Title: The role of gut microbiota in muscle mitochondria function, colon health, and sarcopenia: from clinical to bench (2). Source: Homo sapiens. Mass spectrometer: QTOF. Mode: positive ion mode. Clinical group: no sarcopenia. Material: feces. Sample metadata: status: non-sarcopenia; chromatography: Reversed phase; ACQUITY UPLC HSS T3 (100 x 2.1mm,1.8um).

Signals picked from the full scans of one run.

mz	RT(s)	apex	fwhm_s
250.053	302	7.8e2	10
283.190	302	3.0e2	9
396.270	303	4.2e2	5
157.974	303	2.8e2	3
225.148	303	7.7e2	18
307.151	303	3.9e2	13
297.168	303	3.6e2	20
265.141	304	6.8e2	34
267.121	304	3.2e2	5
251.163	305	6.5e2	56
85.065	306	3.6e2	5
414.336	307	4.5e2	3
381.310	307	4.4e2	2
432.347	307	3.6e2	2
353.206	307	8.0e2	3
351.215	307	3.3e2	2
240.987	307	3.0e2	5
381.187	308	3.0e2	9
345.051	309	8.4e2	3
242.129	309	6.9e2	3
146.071	309	4.9e2	4
259.097	309	5.5e2	3
319.190	309	5.5e2	2
309.167	309	3.7e2	30
80.948	311	3.0e2	16
253.181	311	3.0e2	4
207.138	311	2.5e2	3
281.135	312	3.9e2	12
175.029	313	3.1e2	3
141.090	313	2.9e2	5
381.187	313	2.2e2	5
269.137	313	3.7e2	6
99.044	313	3.7e2	6
81.070	314	5.4e2	77
102.969	314	3.1e2	19
351.215	314	2.6e2	3
95.086	314	4.5e2	83
337.161	314	3.2e2	7
365.193	315	6.1e2	80
363.178	315	3.0e2	3
